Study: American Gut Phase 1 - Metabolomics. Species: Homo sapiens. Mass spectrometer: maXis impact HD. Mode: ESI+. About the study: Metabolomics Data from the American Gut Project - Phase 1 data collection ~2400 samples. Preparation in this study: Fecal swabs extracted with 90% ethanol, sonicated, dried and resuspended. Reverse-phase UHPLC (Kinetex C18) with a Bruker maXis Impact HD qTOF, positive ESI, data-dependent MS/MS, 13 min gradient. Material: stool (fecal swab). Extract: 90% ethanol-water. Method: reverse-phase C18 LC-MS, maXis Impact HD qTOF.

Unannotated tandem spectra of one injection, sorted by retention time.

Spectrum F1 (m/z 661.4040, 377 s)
{89.0583, 1506}, {133.0842, 1669}, {177.1094, 1205}, {221.1376, 712}, {247.2055, 778}, {291.2301, 762}, {650.4060, 777}, {658.9189, 4512}, {659.4228, 3208}, {661.3989, 10000}

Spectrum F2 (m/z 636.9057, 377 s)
{89.0581, 1830}, {133.0839, 3430}, {177.1103, 2025}, {221.1395, 1283}, {291.2297, 1088}, {625.9114, 1326}, {628.3951, 1440}, {634.4335, 2214}, {634.9271, 1289}, {636.9050, 10000}

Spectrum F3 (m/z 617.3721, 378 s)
{89.0583, 1270}, {133.0848, 1586}, {177.1125, 1233}, {221.1356, 757}, {227.1992, 1058}, {247.2053, 754}, {606.8814, 743}, {614.8923, 3875}, {615.3939, 1885}, {617.3705, 10000}

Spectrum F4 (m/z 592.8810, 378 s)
{85.0994, 1840}, {87.0426, 1696}, {89.0586, 2690}, {121.0635, 1619}, {133.0854, 4583}, {177.1112, 2871}, {221.1376, 1364}, {584.3649, 2910}, {584.8717, 2008}, {592.8784, 10000}

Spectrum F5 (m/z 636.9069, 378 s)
{89.0578, 3000}, {133.0847, 5693}, {177.1116, 2935}, {221.1358, 1946}, {247.2005, 1938}, {291.2338, 1592}, {628.3960, 2247}, {628.8982, 1675}, {634.4271, 3145}, {636.9033, 10000}

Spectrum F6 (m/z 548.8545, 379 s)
{85.0991, 7061}, {89.0580, 9702}, {121.0651, 2925}, {133.0845, 10000}, {177.1110, 4045}, {210.1136, 2371}, {291.2307, 3699}, {540.3365, 4587}, {540.8381, 4497}, {548.8528, 9521}

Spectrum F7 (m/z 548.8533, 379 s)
{85.0991, 2595}, {89.0581, 7383}, {121.0633, 3269}, {133.0839, 7490}, {177.1112, 5864}, {221.1365, 2019}, {247.2030, 2661}, {540.3391, 6250}, {540.8380, 3516}, {548.8522, 10000}

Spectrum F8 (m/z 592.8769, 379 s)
{89.0575, 4263}, {121.0608, 1991}, {133.0847, 4810}, {177.1103, 5078}, {221.1359, 2092}, {407.1966, 2238}, {584.3615, 2583}, {584.8685, 2136}, {590.4052, 3523}, {592.8795, 10000}

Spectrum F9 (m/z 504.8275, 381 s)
{85.0974, 3174}, {89.0576, 5527}, {133.0837, 10000}, {134.0893, 2142}, {188.1015, 3518}, {199.1234, 2539}, {247.2077, 3413}, {433.2376, 3281}, {496.3120, 2275}, {496.8145, 2222}

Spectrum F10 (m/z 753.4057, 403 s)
{157.1194, 984}, {453.2924, 880}, {514.3085, 712}, {573.3395, 1204}, {693.3873, 2104}, {694.3934, 880}, {749.7604, 733}, {751.4263, 2241}, {751.5204, 2891}, {753.4047, 10000}

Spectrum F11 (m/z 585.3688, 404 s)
{89.0589, 1326}, {133.0829, 1281}, {177.1081, 899}, {522.3054, 899}, {574.3898, 820}, {574.8755, 1112}, {582.3338, 2776}, {582.8945, 1011}, {583.3984, 2798}, {585.3754, 10000}

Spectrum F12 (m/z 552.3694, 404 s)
{89.0584, 10000}, {133.0838, 7769}, {166.0950, 2500}, {255.2320, 1700}, {271.2621, 1766}, {315.2919, 1600}, {371.2464, 1934}, {431.2823, 2167}, {549.3333, 6001}, {550.3408, 2367}

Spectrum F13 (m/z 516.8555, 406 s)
{89.0585, 10000}, {133.0844, 8262}, {166.0898, 2451}, {177.1109, 3704}, {188.1062, 1895}, {221.1372, 2117}, {254.1419, 2507}, {508.3447, 4448}, {508.8447, 3899}, {516.8577, 6240}

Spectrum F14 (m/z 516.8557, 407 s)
{89.0581, 10000}, {117.0882, 4651}, {133.0847, 9097}, {166.0877, 3748}, {177.1114, 9189}, {210.1205, 3545}, {417.2469, 6567}, {508.3424, 5732}, {508.8416, 3611}, {516.8535, 5103}

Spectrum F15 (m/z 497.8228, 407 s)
{89.0583, 2476}, {133.0845, 2354}, {144.0757, 719}, {166.0878, 1420}, {177.1108, 1387}, {395.2246, 1070}, {486.3250, 801}, {495.2908, 2510}, {496.3006, 1065}, {497.8218, 10000}

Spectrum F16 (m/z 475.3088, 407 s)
{80.0546, 533}, {89.0584, 2964}, {133.0841, 1619}, {144.0768, 556}, {155.0939, 713}, {166.0898, 536}, {177.1131, 1024}, {373.2136, 716}, {464.3166, 870}, {475.3065, 10000}

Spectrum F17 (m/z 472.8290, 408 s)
{89.0585, 9092}, {133.0832, 10000}, {166.0896, 5420}, {177.1120, 7451}, {188.1006, 6577}, {232.1285, 4407}, {254.1421, 3501}, {373.2128, 3704}, {373.7164, 3999}, {464.3150, 6436}

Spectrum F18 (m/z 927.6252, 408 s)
{89.0593, 249}, {117.0867, 130}, {133.0817, 148}, {865.4614, 199}, {866.4598, 153}, {923.6767, 640}, {924.5052, 212}, {924.6726, 369}, {925.4846, 1589}, {927.6254, 10000}

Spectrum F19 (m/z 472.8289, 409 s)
{89.0584, 10000}, {133.0846, 5713}, {144.0780, 3428}, {155.0976, 2588}, {177.1112, 4958}, {188.1008, 3865}, {210.1145, 2722}, {373.2126, 8389}, {464.3129, 9209}, {464.8148, 3765}

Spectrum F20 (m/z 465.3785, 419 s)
{89.0584, 6904}, {133.0838, 10000}, {177.1102, 3586}, {183.2107, 2045}, {239.1437, 1355}, {255.2296, 5845}, {271.2592, 2191}, {283.1729, 5991}, {449.3457, 1394}, {465.3728, 6919}

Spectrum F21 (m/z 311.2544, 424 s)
{81.0691, 3676}, {85.0997, 10000}, {139.1127, 3530}, {169.8667, 3530}, {172.0092, 4854}, {177.1649, 5000}, {194.1927, 3824}, {253.1895, 3824}, {293.2515, 3676}, {296.2973, 4117}

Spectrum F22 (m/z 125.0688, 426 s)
{84.0427, 10000}, {97.0740, 5756}, {106.0633, 8179}

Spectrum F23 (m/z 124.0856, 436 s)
{84.0446, 307}, {116.9683, 192}, {124.0862, 10000}

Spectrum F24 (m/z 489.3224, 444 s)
{89.0577, 563}, {133.0858, 1117}, {166.0870, 492}, {177.1108, 984}, {254.1424, 654}, {373.2120, 871}, {373.7174, 775}, {478.3352, 788}, {487.3460, 454}, {489.3228, 10000}

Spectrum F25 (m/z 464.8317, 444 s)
{89.0581, 9893}, {124.0757, 2581}, {133.0844, 10000}, {166.0891, 3782}, {177.1100, 3923}, {188.1030, 2827}, {232.1266, 3994}, {351.1967, 7773}, {456.3202, 6221}, {456.8259, 4028}

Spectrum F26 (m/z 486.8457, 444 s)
{89.0584, 10000}, {127.1468, 2456}, {133.0834, 5088}, {166.0923, 3381}, {177.1105, 6191}, {373.2118, 6372}, {373.7155, 5337}, {478.3366, 4199}, {478.8340, 3809}, {486.8480, 3345}

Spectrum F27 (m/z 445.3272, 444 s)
{80.0521, 2510}, {89.0578, 6894}, {124.0781, 2894}, {133.0836, 10000}, {155.0972, 7318}, {177.1077, 5745}, {199.1242, 3618}, {211.2368, 2043}, {221.1386, 3149}, {443.3388, 2298}

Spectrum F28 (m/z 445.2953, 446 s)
{89.0586, 1289}, {133.0841, 1796}, {141.1611, 461}, {155.0951, 1028}, {176.0945, 330}, {177.1075, 461}, {199.1229, 691}, {221.1379, 622}, {434.8286, 507}, {445.2940, 10000}

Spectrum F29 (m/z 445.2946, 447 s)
{81.0688, 701}, {95.0823, 411}, {102.0639, 447}, {123.1189, 495}, {133.0893, 471}, {155.0984, 749}, {329.1864, 652}, {442.7921, 447}, {443.3449, 531}, {445.2960, 10000}

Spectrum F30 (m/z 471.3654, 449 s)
{89.0560, 691}, {175.1047, 728}, {188.0674, 3909}, {205.0976, 3765}, {206.1014, 764}, {273.0657, 709}, {309.2820, 1509}, {424.3368, 618}, {469.3264, 3054}, {471.3690, 10000}

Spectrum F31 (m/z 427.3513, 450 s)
{122.0718, 782}, {142.1868, 755}, {149.0967, 728}, {163.1103, 674}, {178.0771, 944}, {213.1283, 620}, {295.2667, 647}, {385.7405, 755}, {425.2854, 10000}, {425.4227, 944}

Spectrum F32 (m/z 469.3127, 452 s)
{87.1225, 299}, {205.9724, 224}, {242.2838, 254}, {291.1903, 224}, {295.2988, 254}, {410.7859, 239}, {461.8870, 269}, {467.3349, 232}, {467.5501, 239}, {469.3125, 10000}

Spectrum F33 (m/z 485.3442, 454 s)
{76.0671, 285}, {80.0505, 383}, {186.1217, 249}, {349.1498, 267}, {427.3405, 419}, {465.1527, 258}, {474.8368, 294}, {482.3987, 1569}, {483.3963, 767}, {485.3466, 10000}

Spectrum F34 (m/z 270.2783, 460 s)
{130.1211, 155}, {231.1242, 291}, {268.2606, 301}, {270.2758, 10000}

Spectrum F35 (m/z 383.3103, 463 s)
{83.0809, 125}, {149.1328, 177}, {169.1573, 154}, {273.8064, 144}, {323.1752, 132}, {338.3010, 173}, {338.3453, 1126}, {339.3393, 158}, {366.3414, 169}, {383.3127, 10000}

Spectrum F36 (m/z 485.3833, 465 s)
{153.0960, 2942}, {194.1159, 4287}, {248.0410, 1680}, {259.2123, 2185}, {284.8040, 2689}, {352.1141, 2017}, {482.3994, 10000}, {483.3288, 5463}, {483.3737, 3614}, {483.3996, 5631}

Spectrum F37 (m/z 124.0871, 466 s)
{107.0554, 160}, {124.0855, 10000}

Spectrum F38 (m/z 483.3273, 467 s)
{133.0796, 1011}, {194.1275, 1300}, {205.0610, 1011}, {273.1031, 1516}, {453.8076, 1300}, {464.3478, 1011}, {481.2711, 2166}, {481.3133, 2744}, {481.3493, 3213}, {483.3256, 10000}

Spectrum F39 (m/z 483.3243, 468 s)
{215.1402, 2051}, {241.2613, 2179}, {307.3195, 2693}, {322.6783, 2372}, {343.3188, 2307}, {387.0236, 1859}, {423.2253, 2756}, {481.2514, 2179}, {481.3523, 5322}, {483.3269, 10000}

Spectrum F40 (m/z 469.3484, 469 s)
{187.0348, 565}, {188.0684, 804}, {191.1748, 826}, {205.0995, 935}, {347.1008, 587}, {409.3345, 674}, {466.5290, 1196}, {467.3746, 1196}, {467.5356, 1087}, {469.3502, 10000}

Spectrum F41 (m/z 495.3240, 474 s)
{87.0456, 490}, {89.0582, 1448}, {98.9830, 804}, {133.0841, 1698}, {177.1120, 699}, {221.1379, 490}, {243.1615, 396}, {311.2918, 5659}, {312.2958, 1526}, {495.3227, 10000}

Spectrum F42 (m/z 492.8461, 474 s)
{87.0435, 949}, {124.0766, 613}, {133.0842, 1766}, {200.1044, 511}, {221.1359, 817}, {297.2746, 569}, {298.2852, 584}, {311.2930, 10000}, {312.2960, 1197}, {484.3633, 482}

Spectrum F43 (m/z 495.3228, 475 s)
{89.0581, 349}, {109.0991, 193}, {116.9929, 188}, {133.0826, 577}, {177.1128, 156}, {221.1337, 284}, {311.2933, 2517}, {312.2976, 938}, {493.3453, 162}, {495.3222, 10000}

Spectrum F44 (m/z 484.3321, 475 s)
{85.0984, 682}, {89.0596, 1382}, {166.0888, 1007}, {267.2617, 1126}, {311.2926, 10000}, {312.2950, 1843}, {313.3013, 734}, {481.2571, 887}, {482.2522, 717}, {482.4022, 1024}

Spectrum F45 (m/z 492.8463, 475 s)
{97.0999, 679}, {109.1054, 594}, {133.0867, 1121}, {267.2690, 730}, {283.2641, 628}, {298.2870, 628}, {311.2570, 645}, {311.2925, 10000}, {312.2940, 1036}, {313.2954, 900}

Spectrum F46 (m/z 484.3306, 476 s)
{89.0586, 600}, {185.1312, 654}, {221.1447, 582}, {311.2930, 10000}, {312.2976, 2491}, {313.2960, 836}, {372.8547, 818}, {433.2242, 654}, {482.3472, 637}, {482.3915, 1637}

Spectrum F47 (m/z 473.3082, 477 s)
{86.0580, 713}, {89.0527, 891}, {97.1023, 668}, {98.9816, 824}, {133.0862, 1069}, {311.2954, 3787}, {312.2682, 735}, {470.3579, 1270}, {471.3202, 1313}, {473.3116, 10000}

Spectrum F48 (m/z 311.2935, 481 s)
{81.0694, 452}, {83.0847, 331}, {85.1014, 452}, {88.0724, 346}, {109.0983, 361}, {121.1050, 377}, {123.1162, 316}, {311.2915, 10000}

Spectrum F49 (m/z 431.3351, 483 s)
{98.9813, 3389}, {120.0801, 2888}, {131.0474, 944}, {151.0828, 1083}, {165.0885, 1055}, {166.0863, 6860}, {231.0066, 889}, {288.2241, 889}, {311.2925, 10000}, {312.2980, 3167}

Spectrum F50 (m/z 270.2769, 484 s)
{85.1010, 665}, {127.1485, 692}, {141.1625, 585}, {252.2713, 825}, {253.2711, 505}, {254.2734, 425}, {270.2784, 10000}

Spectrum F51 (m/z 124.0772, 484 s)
{82.0598, 10000}, {102.9443, 8693}

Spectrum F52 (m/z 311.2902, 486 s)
{81.0662, 6668}, {97.0985, 6668}, {121.1012, 7577}, {141.1334, 8490}, {207.2041, 7577}, {235.1690, 10000}, {237.0835, 8187}, {292.1720, 7884}, {309.3227, 5759}

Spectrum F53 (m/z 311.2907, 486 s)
{139.1125, 7837}, {191.1734, 5134}, {207.9698, 10000}, {214.8722, 5134}, {249.1734, 6484}, {257.2632, 5134}, {270.2770, 5403}, {271.2763, 5943}, {288.8055, 8919}, {293.2100, 6756}

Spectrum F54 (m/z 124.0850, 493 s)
{82.0648, 70}, {83.0605, 335}, {84.0419, 90}, {107.0610, 179}, {124.0857, 10000}

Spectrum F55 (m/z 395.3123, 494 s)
{111.0760, 406}, {164.9917, 389}, {165.0688, 491}, {216.0075, 440}, {225.1551, 457}, {341.1525, 423}, {347.3470, 389}, {354.8471, 389}, {393.2068, 1354}, {395.3154, 10000}

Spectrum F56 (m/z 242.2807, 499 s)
{85.0988, 1114}, {112.1167, 580}, {114.0944, 649}, {166.0937, 418}, {173.1012, 511}, {178.0764, 626}, {242.2821, 10000}

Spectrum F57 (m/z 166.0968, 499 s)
{84.0429, 1250}, {123.0796, 588}, {124.0851, 7812}, {125.0671, 1912}, {125.9611, 515}, {148.0881, 607}, {149.0650, 441}, {149.0868, 533}, {151.0026, 515}, {166.0956, 10000}

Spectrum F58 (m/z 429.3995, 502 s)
{109.1005, 10000}, {127.1104, 1084}, {165.0894, 542}, {178.9991, 435}, {267.2683, 513}, {393.3669, 1985}, {411.3858, 842}, {427.2082, 455}, {427.2514, 726}, {427.2997, 668}

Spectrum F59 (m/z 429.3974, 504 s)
{80.0576, 584}, {109.0994, 10000}, {110.1025, 1770}, {127.1091, 1387}, {171.0518, 566}, {190.9083, 693}, {221.2122, 511}, {393.3698, 2900}, {411.3842, 785}, {427.3068, 1113}

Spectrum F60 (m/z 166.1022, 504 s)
{85.0467, 876}, {123.0792, 943}, {123.8791, 539}, {124.0854, 10000}, {125.0887, 1313}, {125.1062, 774}, {148.0855, 1347}

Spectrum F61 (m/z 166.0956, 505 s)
{82.0468, 668}, {84.0479, 623}, {124.0447, 579}, {124.0842, 8618}, {166.0944, 10000}

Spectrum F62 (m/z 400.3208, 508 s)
{81.0686, 898}, {89.0200, 685}, {101.0691, 662}, {235.0666, 497}, {268.2970, 5298}, {269.3052, 804}, {323.2743, 520}, {358.1337, 615}, {398.3641, 544}, {400.3257, 10000}

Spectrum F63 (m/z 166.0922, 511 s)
{122.0721, 330}, {124.0552, 365}, {124.0861, 10000}, {125.0697, 920}, {145.0752, 486}, {148.0878, 504}, {166.0959, 7256}

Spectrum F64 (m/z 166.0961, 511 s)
{85.0387, 326}, {123.0632, 285}, {124.0851, 7529}, {125.0841, 516}, {150.0664, 353}, {166.0964, 10000}

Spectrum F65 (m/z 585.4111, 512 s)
{124.0944, 6546}, {148.0999, 5639}, {173.1496, 5819}, {261.2007, 5819}, {299.1482, 9090}, {300.1314, 7092}, {395.2859, 6909}, {544.3604, 6002}, {582.3698, 6365}, {582.9161, 10000}

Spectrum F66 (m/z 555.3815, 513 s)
{98.9820, 1420}, {124.0875, 1118}, {195.1461, 967}, {270.3106, 1027}, {285.0723, 1088}, {298.2370, 1148}, {299.0564, 936}, {552.5134, 2720}, {553.3546, 1360}, {555.3885, 10000}

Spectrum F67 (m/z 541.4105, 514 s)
{99.0801, 856}, {180.0918, 630}, {244.1633, 807}, {283.2636, 792}, {538.3670, 1583}, {538.5381, 1697}, {538.8766, 2229}, {539.3980, 695}, {539.8786, 711}, {541.4077, 10000}

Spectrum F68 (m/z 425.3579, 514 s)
{86.0964, 565}, {119.0853, 565}, {165.0614, 494}, {165.1636, 706}, {217.1951, 659}, {282.0367, 612}, {295.3176, 494}, {308.2743, 447}, {411.3661, 753}, {425.3604, 10000}

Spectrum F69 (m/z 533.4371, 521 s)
{111.1128, 1003}, {186.1215, 1384}, {219.1677, 969}, {282.2790, 3149}, {339.3197, 10000}, {340.3283, 2422}, {411.3216, 1246}, {445.2898, 1454}, {531.3894, 3184}, {533.4301, 1384}

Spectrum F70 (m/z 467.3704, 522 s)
{86.0974, 720}, {98.9777, 555}, {167.0515, 535}, {175.1431, 555}, {299.2395, 659}, {309.1127, 659}, {310.3097, 555}, {347.2095, 597}, {465.2852, 659}, {467.3702, 10000}

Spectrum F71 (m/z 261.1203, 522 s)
{147.1074, 6284}, {149.1031, 6569}, {175.0621, 10000}

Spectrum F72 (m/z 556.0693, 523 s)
{123.0894, 3696}, {124.0856, 5107}, {165.0896, 10000}, {186.1225, 8152}, {233.1794, 5978}, {286.7086, 3913}, {313.1808, 3804}, {429.3635, 4348}, {553.3403, 5000}, {554.4457, 5433}

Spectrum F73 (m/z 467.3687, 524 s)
{98.9849, 2844}, {133.0806, 939}, {165.0869, 829}, {283.1669, 773}, {301.0627, 829}, {307.8800, 912}, {407.0398, 1077}, {464.2809, 884}, {465.2202, 884}, {467.3659, 10000}

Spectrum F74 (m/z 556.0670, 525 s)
{80.9473, 1753}, {117.0884, 10000}, {124.0869, 2981}, {175.1313, 2351}, {186.1215, 5086}, {215.1510, 3754}, {233.1654, 2069}, {273.1922, 2385}, {378.2196, 1895}, {553.8473, 1753}

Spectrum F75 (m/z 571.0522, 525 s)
{177.1160, 939}, {301.1448, 997}, {553.5156, 1173}, {567.3891, 909}, {567.9161, 1788}, {568.1653, 997}, {568.5486, 1261}, {569.2751, 1877}, {569.4366, 939}, {571.0535, 10000}

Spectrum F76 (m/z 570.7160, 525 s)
{81.0297, 1113}, {117.0892, 1093}, {166.0941, 735}, {175.1307, 778}, {279.9221, 693}, {302.7271, 988}, {553.4364, 1030}, {567.4025, 1113}, {567.8989, 1302}, {570.7206, 10000}

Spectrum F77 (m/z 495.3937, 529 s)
{98.9830, 10000}, {108.0885, 367}, {166.1687, 501}, {197.1141, 306}, {267.1700, 1516}, {283.1757, 391}, {435.3620, 2935}, {436.3642, 1113}, {457.3445, 1504}, {493.5511, 819}

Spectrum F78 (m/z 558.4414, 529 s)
{108.0824, 878}, {117.0896, 4668}, {123.0891, 1250}, {124.0850, 10000}, {125.0877, 1622}, {126.0640, 1410}, {132.0652, 1423}, {165.0893, 2487}, {186.1227, 984}, {233.1732, 1449}

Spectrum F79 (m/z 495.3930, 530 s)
{98.9831, 10000}, {116.9910, 421}, {267.1663, 1395}, {433.3525, 304}, {435.3772, 617}, {436.3627, 1100}, {453.3410, 385}, {457.3426, 1136}, {493.5522, 447}

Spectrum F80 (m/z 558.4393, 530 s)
{81.0303, 715}, {98.9844, 812}, {117.0895, 1809}, {124.0845, 10000}, {125.0816, 748}, {126.0635, 1365}, {132.0575, 563}, {186.1197, 1181}, {215.1430, 477}, {233.1670, 650}

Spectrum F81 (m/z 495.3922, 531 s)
{98.9827, 10000}, {99.1169, 391}, {267.1723, 731}, {435.3546, 1475}, {457.3389, 1109}

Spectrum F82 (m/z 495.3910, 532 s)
{98.9829, 10000}, {267.1740, 2314}, {268.1685, 313}, {421.2335, 386}, {435.3605, 2539}, {436.3681, 568}, {457.3434, 1813}

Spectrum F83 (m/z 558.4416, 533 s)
{80.9460, 652}, {117.0904, 1080}, {124.0853, 10000}, {125.0864, 724}, {132.0637, 1672}, {151.1435, 427}, {165.0888, 2622}, {233.1777, 427}, {279.2290, 937}, {556.3882, 629}

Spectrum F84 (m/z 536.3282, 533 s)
{98.9836, 2876}, {101.0708, 10000}, {198.9082, 3999}, {199.9102, 1375}, {282.2762, 4976}, {309.1029, 1500}, {331.0740, 1375}, {355.0703, 1300}, {421.2379, 1550}, {477.2910, 2549}

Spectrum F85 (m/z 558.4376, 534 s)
{98.9826, 847}, {123.0882, 1379}, {124.0849, 10000}, {125.0873, 1926}, {126.0672, 2076}, {166.0909, 629}, {174.0861, 560}, {175.1301, 874}, {429.3728, 683}, {436.3638, 505}

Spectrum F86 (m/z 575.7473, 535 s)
{81.0286, 1763}, {115.0717, 1632}, {117.0901, 10000}, {140.0760, 1500}, {175.1304, 5923}, {186.1252, 2710}, {215.1451, 2815}, {233.1739, 2316}, {244.1658, 1553}, {573.4012, 1737}

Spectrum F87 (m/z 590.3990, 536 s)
{117.0901, 1324}, {157.1021, 685}, {244.1631, 655}, {310.3101, 1233}, {311.3333, 670}, {327.3375, 715}, {587.4030, 868}, {587.8727, 685}, {588.3874, 1126}, {590.3980, 10000}

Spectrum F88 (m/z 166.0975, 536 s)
{83.0603, 389}, {84.0396, 793}, {98.0542, 342}, {107.0576, 451}, {124.0852, 8818}, {125.0687, 1353}, {139.0860, 296}, {148.0846, 1338}, {166.0952, 10000}

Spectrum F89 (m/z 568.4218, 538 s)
{115.0745, 1920}, {117.0899, 9868}, {175.1334, 6025}, {233.1717, 3303}, {282.2739, 4106}, {310.3094, 3972}, {311.3135, 1674}, {565.4138, 1741}, {565.5676, 10000}, {566.5661, 4041}

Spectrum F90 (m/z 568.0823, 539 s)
{108.0871, 1942}, {117.0898, 5308}, {175.1315, 5171}, {233.1704, 3367}, {282.2771, 8403}, {283.2745, 2681}, {310.3116, 5894}, {311.3178, 2336}, {565.5639, 10000}, {566.5761, 2578}

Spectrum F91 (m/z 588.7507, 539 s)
{117.0901, 9396}, {186.1217, 4570}, {215.1447, 10000}, {244.1685, 3619}, {273.1367, 4139}, {302.2189, 3706}, {367.3570, 4310}, {409.7625, 3619}, {558.0142, 3879}, {586.5446, 7328}

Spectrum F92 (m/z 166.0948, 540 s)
{83.0575, 216}, {84.0427, 216}, {107.0565, 173}, {123.0941, 173}, {124.0851, 4944}, {125.0659, 674}, {148.0890, 260}, {149.0902, 420}, {155.1195, 173}, {166.0956, 10000}

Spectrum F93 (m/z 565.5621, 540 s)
{117.0883, 1597}, {175.1297, 1578}, {262.2498, 1140}, {282.2801, 7349}, {293.2188, 1193}, {299.3066, 2456}, {310.3085, 4966}, {327.3329, 1158}, {563.3672, 1965}, {565.5654, 10000}

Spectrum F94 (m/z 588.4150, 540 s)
{117.0898, 8170}, {152.0805, 4730}, {175.1325, 8062}, {186.1236, 10000}, {233.1771, 9676}, {291.2171, 5591}, {325.2297, 4517}, {372.2530, 5591}, {390.2660, 4085}, {585.3824, 4517}

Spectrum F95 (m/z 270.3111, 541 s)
{85.0974, 315}, {86.1007, 360}, {99.1095, 465}, {190.0925, 315}, {199.1256, 495}, {211.0464, 435}, {228.1156, 360}, {230.1348, 315}, {242.2582, 525}, {270.3138, 10000}

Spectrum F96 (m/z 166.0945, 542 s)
{84.0814, 327}, {107.0818, 338}, {123.0496, 371}, {124.0859, 8984}, {125.0681, 1036}, {147.0788, 458}, {148.0853, 1876}, {150.0608, 589}, {166.0956, 10000}

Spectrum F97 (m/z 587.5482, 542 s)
{81.0306, 1464}, {117.0898, 2524}, {175.1280, 2678}, {191.9586, 1246}, {201.1648, 2118}, {273.1887, 1901}, {299.1389, 2087}, {585.4701, 1589}, {586.0393, 1776}, {587.5522, 10000}

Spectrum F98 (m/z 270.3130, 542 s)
{85.0995, 845}, {124.0838, 511}, {148.0876, 546}, {157.1574, 370}, {167.0838, 440}, {185.9631, 405}, {214.1121, 440}, {223.0277, 563}, {230.1430, 845}, {270.3149, 10000}

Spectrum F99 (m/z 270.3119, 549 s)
{82.9373, 257}, {85.1001, 257}, {191.1792, 284}, {228.2230, 297}, {230.1373, 365}, {230.2502, 405}, {254.2319, 338}, {270.3148, 10000}

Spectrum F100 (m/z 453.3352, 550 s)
{98.9824, 4580}, {109.0967, 1160}, {155.1524, 1130}, {173.1444, 1044}, {187.0340, 5015}, {226.9611, 986}, {265.2516, 1362}, {268.1719, 1072}, {450.3568, 1421}, {453.3393, 10000}
